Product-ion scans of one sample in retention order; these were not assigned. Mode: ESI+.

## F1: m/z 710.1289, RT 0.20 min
strong (>30%): 72.0824 89.1079
medium (5-30%): 73.0873 90.1102 218.9839 234.9586 602.0272 690.0086 708.0099
weak (<5%): 214.9158 332.9630 444.9123 603.0289

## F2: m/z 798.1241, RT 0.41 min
strong (>30%): 160.0761
medium (5-30%): 161.0794 177.1031 622.0297

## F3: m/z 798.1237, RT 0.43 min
strong (>30%): 160.0760
medium (5-30%): 161.0795 177.1029 622.0283

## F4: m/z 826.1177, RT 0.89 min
strong (>30%): 622.0290
medium (5-30%): 188.0711 205.0971 623.0314

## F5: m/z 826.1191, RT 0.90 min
strong (>30%): 622.0294
medium (5-30%): 188.0714 205.0981 623.0311

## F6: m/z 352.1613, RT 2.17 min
strong (>30%): 163.0394
medium (5-30%): 135.0454 145.0291
weak (<5%): 137.0582 164.0417

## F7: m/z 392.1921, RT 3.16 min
strong (>30%): 163.0749 167.0712 195.1031 213.1133
medium (5-30%): 107.0508 135.0823 168.0761 180.0770 196.1036
weak (<5%): 97.0273 136.0809 164.0783

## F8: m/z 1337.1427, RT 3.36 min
strong (>30%): 133.0607 136.0760 213.0879 216.0991 605.1810 737.2339 922.3117
medium (5-30%): 86.0982 101.0715 185.0901 186.0862 268.0419 314.1382 376.1509 680.2092 719.2208 720.2166 738.2372 865.2935 1329.4758 1329.7954 1330.1304

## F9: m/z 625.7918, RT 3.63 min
strong (>30%): 535.7609 622.0289 623.0315
medium (5-30%): 457.2063 457.7075 477.9910 536.2631 536.7639 540.0052 541.0087 592.3871 610.3952 616.7874 617.2879 624.0327 625.7932
weak (<5%): 393.9711 544.7655

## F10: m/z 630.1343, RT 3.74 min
strong (>30%): 331.1024 610.3961
medium (5-30%): 161.1343 273.2251 303.0526 324.0264 325.0306 332.1053 430.3302 476.0881 487.0790 536.2604 536.7590 592.3890 611.4039

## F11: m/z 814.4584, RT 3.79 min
strong (>30%): 135.0808 255.2109 435.2747 574.3748 575.3770 605.3688 606.3723
medium (5-30%): 147.0806 149.0964 256.2145 273.2219 365.2849 436.2778 545.3474 546.3518 557.3487 558.3508 576.3805 607.3750 634.3948 635.3989 814.4601

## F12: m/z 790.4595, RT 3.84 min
strong (>30%): 592.3834 593.3872 754.4364 772.4464 773.4517
medium (5-30%): 255.2110 256.2135 273.2201 435.2737 594.3947 610.3895 611.4000 755.4425 756.4412 774.4502
weak (<5%): 436.2813 545.3470

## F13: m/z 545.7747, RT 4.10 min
strong (>30%): 457.2055 535.7604 536.2631
medium (5-30%): 145.0490 161.1328 255.2109 273.2206 430.3309 448.3417 457.7080 458.2087 527.7628 536.7640 537.2656
weak (<5%): 127.0397 431.3374 512.2416 526.7542

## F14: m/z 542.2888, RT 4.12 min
strong (>30%): 457.2057 535.7605 536.2642
medium (5-30%): 145.0509 161.1326 163.0596 255.2117 273.2233 430.3331 431.3332 435.2759 448.3407 449.3435 457.7098 536.7643
weak (<5%): 97.0294 127.0370 526.7559 527.7634

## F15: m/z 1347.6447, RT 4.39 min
strong (>30%): 415.3212 416.3256 417.3373
medium (5-30%): 163.0597 273.2212 295.1017 399.3260 413.3083 418.3400 577.3719 578.3839 579.3870
weak (<5%): 325.1129 711.4267

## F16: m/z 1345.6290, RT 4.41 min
strong (>30%): 415.3215 416.3234
medium (5-30%): 163.0607 273.2216 295.1019 401.3425 417.3362 419.3517 577.3748 578.3762
weak (<5%): 418.3395

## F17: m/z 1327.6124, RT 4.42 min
strong (>30%): 415.3211 417.3358 579.3900
medium (5-30%): 133.0495 145.0513 163.0609 181.1224 259.0803 271.2068 295.1022 325.1120 397.3105 399.3282 416.3256 418.3414 577.3712 580.3945
weak (<5%): 85.0292 115.0406 709.4154

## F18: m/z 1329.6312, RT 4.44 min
strong (>30%): 415.3216 417.3364 418.3403 579.3890
medium (5-30%): 133.0489 145.0493 163.0594 259.0818 295.1053 325.1115 397.3102 399.3265 416.3256 577.3755 580.3914
weak (<5%): 127.0403 273.2202 400.3280 419.3448 578.3760

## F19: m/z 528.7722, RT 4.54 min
strong (>30%): 528.7705
medium (5-30%): 161.1314 255.2101 416.3584 457.2035 457.7050 458.2084 519.7679 520.2631
weak (<5%): 115.0399 124.1138 145.0490 417.3575 447.7531 479.1378 525.7552

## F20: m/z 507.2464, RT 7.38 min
strong (>30%): 170.9791 507.2457
medium (5-30%): 124.9369 227.0068 461.2049
weak (<5%): 142.9463 188.9924 205.0215 245.0150 325.2102 462.2037

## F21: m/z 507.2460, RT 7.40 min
strong (>30%): 170.9790 507.2467
medium (5-30%): 124.9384 227.0063 461.2023
weak (<5%): 142.9458 325.2141 326.2145

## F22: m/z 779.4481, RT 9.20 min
strong (>30%): 184.0741 653.4396 779.4498
medium (5-30%): 373.1938 654.4450 655.4502

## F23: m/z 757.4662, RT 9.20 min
strong (>30%): 184.0732 277.1793 613.4451
medium (5-30%): 124.9983 137.0585 185.0779 231.1738 249.1858 337.2741 614.4534 631.5645 632.5901

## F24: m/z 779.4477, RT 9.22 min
strong (>30%): 184.0744 653.4396
medium (5-30%): 185.0814 654.4419 655.4395 779.4415

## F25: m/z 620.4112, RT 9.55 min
strong (>30%): 477.9887 540.0063 558.0165
medium (5-30%): 289.9430 329.9637 331.9536 351.9583 393.9702 413.9771 415.9733 455.9869 457.9821 475.9929 541.0074 620.4080
weak (<5%): 248.9828 291.9369 373.9659 559.0161

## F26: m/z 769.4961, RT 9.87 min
strong (>30%): 184.0740 195.0035 769.4869
medium (5-30%): 125.0011 164.0115 196.0061 325.2068 489.2312 575.5032 576.5173 597.4832 598.4901 625.5182 766.5699
weak (<5%): 467.2530 766.5320

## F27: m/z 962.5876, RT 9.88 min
strong (>30%): 962.5891
medium (5-30%): 681.3464 683.3625 780.5450
weak (<5%): 198.9756 682.3505 684.3761 736.5245 738.5400 791.4780 799.5294

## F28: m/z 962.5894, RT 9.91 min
strong (>30%): 962.5914
medium (5-30%): 681.3447 683.3548 736.5344 780.5545
weak (<5%): 682.3477 684.3652 737.5403

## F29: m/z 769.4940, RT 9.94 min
strong (>30%): 195.0032 769.4897
medium (5-30%): 164.0108 184.0726 575.5122 576.5037 597.5014 603.5491 625.5173 766.5455 767.5390
weak (<5%): 325.2170 489.2273 598.4912 723.5097

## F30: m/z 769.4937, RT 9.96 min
strong (>30%): 195.0034 769.4831
medium (5-30%): 120.9663 164.0102 184.0754 575.5057 576.5046 597.4901 598.4874 603.5401 604.5374 625.5170 626.5178 723.4861 766.5331 767.4528 767.5412
weak (<5%): 325.2130 724.4879

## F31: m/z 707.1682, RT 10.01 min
strong (>30%): 707.1686
weak (<5%): 293.2218

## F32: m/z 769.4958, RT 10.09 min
strong (>30%): 195.0027 769.4863
medium (5-30%): 120.9642 164.0081 184.0735 196.0078 325.2111 467.2617 489.2343 575.5078 576.5148 597.4891 598.4885 603.5410 604.5331 625.5161 626.5175 723.4937 724.4969 766.5374 767.4620 767.5362

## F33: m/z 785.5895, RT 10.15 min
strong (>30%): 184.0734
medium (5-30%): 146.9822 598.4941 599.4916 723.4791 781.5498 782.5566 783.5350
weak (<5%): 185.0741

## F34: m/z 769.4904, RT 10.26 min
strong (>30%): 195.0037 769.4879
medium (5-30%): 120.9660 164.0077 184.0741 196.0051 226.9552 325.2125 575.4958 576.5065 597.4868 603.5334 625.5152 626.5233 723.4965 724.4972 766.5349 767.4564 767.5276

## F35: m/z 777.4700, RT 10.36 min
strong (>30%): 146.9825 575.5011 597.4868 651.4580 721.4763 777.4680
medium (5-30%): 86.0975 148.9974 164.9936 184.0744 467.2445 495.2897 576.5141 598.4824 631.5573 652.4597 653.4908 722.4835 723.4824 739.4245 774.5117 775.5026

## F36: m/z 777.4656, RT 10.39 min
strong (>30%): 146.9826 184.0740 575.5034 597.4854 651.4601 721.4766
medium (5-30%): 148.9981 441.2271 576.5076 598.4914 599.4900 631.5770 652.4635 653.5449 722.4805 723.4877 739.4195 774.5085 775.4562 777.4634

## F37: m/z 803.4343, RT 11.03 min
strong (>30%): 745.4776 746.4801
medium (5-30%): 216.9216 226.9509 467.2508 489.2327 743.4642 744.4577 747.4795 800.5364 801.5389

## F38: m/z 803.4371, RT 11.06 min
strong (>30%): 745.4766 746.4756
medium (5-30%): 149.0006 226.9567 743.4504 747.4853 800.5411 801.5367
weak (<5%): 301.2105 489.2198 489.2484

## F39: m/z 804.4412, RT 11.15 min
strong (>30%): 745.4745
medium (5-30%): 523.3250 746.4758 747.4849 801.5522 802.2005 802.5311 802.8670
weak (<5%): 467.2534 489.2323 521.3115

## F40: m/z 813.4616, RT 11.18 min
strong (>30%): 745.4748 746.4783
medium (5-30%): 216.9259 467.2555 489.2315 743.4600 747.4807
weak (<5%): 184.0753 811.6744

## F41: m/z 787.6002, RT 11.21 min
strong (>30%): 187.0371 787.5989
medium (5-30%): 184.0788 188.0396 216.9202 623.5512 624.5668
weak (<5%): 785.4713

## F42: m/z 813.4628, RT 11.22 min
strong (>30%): 745.4758 746.4775
medium (5-30%): 216.9239 465.2352 467.2537 747.4762 811.6710

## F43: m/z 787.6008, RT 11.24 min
strong (>30%): 187.0379 787.6017
medium (5-30%): 188.0388 623.5493 624.5555
weak (<5%): 575.5012

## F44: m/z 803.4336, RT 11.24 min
strong (>30%): 745.4748
medium (5-30%): 216.9229 467.2603 489.2391 746.4797 747.4967 800.5559 801.5349
weak (<5%): 325.2180

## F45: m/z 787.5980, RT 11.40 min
strong (>30%): 187.0374 786.0508 787.5991
medium (5-30%): 184.0740 188.0407 205.0440 317.8737 623.5574 624.5634 785.5515
weak (<5%): 216.9223

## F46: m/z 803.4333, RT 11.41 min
strong (>30%): 745.4766 746.4744
medium (5-30%): 216.9245 747.4760 801.5326
weak (<5%): 302.2159 467.2449 745.5953

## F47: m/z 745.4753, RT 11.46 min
strong (>30%): 745.4749
medium (5-30%): 170.9795 301.2114 325.2123 467.2541 489.2366
weak (<5%): 148.9973 216.9215 295.8990 302.2157 326.2127 409.2051 443.2570 465.2320 466.2459 468.2585 483.2536 490.2380 623.4985 743.4589

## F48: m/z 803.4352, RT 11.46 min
strong (>30%): 745.4763 746.4799
medium (5-30%): 216.9217 226.9488 295.8925 489.2397 747.4782 801.5471

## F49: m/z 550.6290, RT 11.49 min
strong (>30%): 550.6299
medium (5-30%): 295.8914

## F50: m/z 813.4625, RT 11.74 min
strong (>30%): 745.4747 746.4773
medium (5-30%): 685.4337 747.4858 811.6770
weak (<5%): 489.2345

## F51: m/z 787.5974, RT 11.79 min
strong (>30%): 187.0367 787.5927
medium (5-30%): 124.0872 184.0729 188.0395 216.9239 226.9529 623.5510
weak (<5%): 205.0452 721.4832

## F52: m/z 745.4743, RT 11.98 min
strong (>30%): 745.4759
medium (5-30%): 301.2117 465.2361 467.2522 489.2330
weak (<5%): 148.9985 170.9784 226.9538 325.2122 326.2140 428.9127 433.2157 443.2582 444.2602 466.2440 468.2659 490.2404 559.5165 601.5195 742.4711 743.4628

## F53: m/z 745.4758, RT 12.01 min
strong (>30%): 745.4749
medium (5-30%): 148.9964 170.9786 301.2122 325.2136 465.2360 467.2533 489.2379
weak (<5%): 211.0102 295.8997 302.2139 326.2162 443.2566 466.2432 468.2507 490.2416 621.4816 623.5001 743.4775

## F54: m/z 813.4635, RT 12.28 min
strong (>30%): 745.4746 746.4790
medium (5-30%): 747.4850 811.6758

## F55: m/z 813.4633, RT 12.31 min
strong (>30%): 745.4750 746.4785
medium (5-30%): 747.4857 811.6764

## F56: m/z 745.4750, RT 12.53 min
strong (>30%): 745.4764
medium (5-30%): 170.9804 301.2126 325.2135 465.2361 467.2529 489.2350
weak (<5%): 148.9972 443.2538 466.2292 468.2638 490.2412 623.5036 743.4564

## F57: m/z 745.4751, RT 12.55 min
strong (>30%): 745.4760
medium (5-30%): 170.9798 301.2115 325.2147 467.2531 489.2357
weak (<5%): 148.9998 226.9536 326.2154 443.2560 465.2324 466.2363 468.2586 490.2509 623.4965 729.1527 742.9973 743.4393

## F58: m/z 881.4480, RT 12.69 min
strong (>30%): 745.4738 746.4766
medium (5-30%): 226.9521 746.4056 747.4902 813.4591

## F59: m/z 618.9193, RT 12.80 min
strong (>30%): 540.0046 558.0138 616.5809
medium (5-30%): 393.9734 413.9792 415.9668 455.9859 477.9881 615.5811

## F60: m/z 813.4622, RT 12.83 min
strong (>30%): 745.4736 746.4792
medium (5-30%): 465.2305 467.2510 747.4819 811.6785
weak (<5%): 813.4631

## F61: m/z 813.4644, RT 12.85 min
strong (>30%): 745.4736 746.4781
medium (5-30%): 747.4807 811.6797
weak (<5%): 748.4917

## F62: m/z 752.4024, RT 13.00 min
strong (>30%): 709.3796 710.3879 711.3782
medium (5-30%): 148.9989 216.9197 226.9537 623.4966 712.3815 749.5140 750.5074

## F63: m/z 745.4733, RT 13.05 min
strong (>30%): 745.4739
medium (5-30%): 301.2135 325.2081 467.2539 489.2358 709.3809
weak (<5%): 148.9970 170.9767 195.0067 216.9241 302.2127 443.2495 444.2582 465.2342 466.2338 468.2562 490.2491 599.5026 601.5095 623.4923 742.9957 743.4595

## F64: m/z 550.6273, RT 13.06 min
strong (>30%): 550.6282
medium (5-30%): 158.9647 226.9498

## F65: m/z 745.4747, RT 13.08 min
strong (>30%): 745.4750
medium (5-30%): 148.9992 170.9818 301.2117 325.2112 465.2339 467.2557 489.2353
weak (<5%): 195.0020 216.9217 317.8830 409.2070 443.2518 468.2553 483.2454 490.2437 601.5199 603.5368 621.4869 623.4961 709.3910 743.4581

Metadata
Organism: Solanum lycopersicum
Instrument: maXis
Setting: Farmer's Market
Extract: ethanol-water (19:1)
Treatment: fresh
Material: tomato fruit
Strain: tomato
Origin: USA
Method: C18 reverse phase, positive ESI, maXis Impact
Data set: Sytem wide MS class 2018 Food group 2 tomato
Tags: tomato, food, GFOP
MassIVE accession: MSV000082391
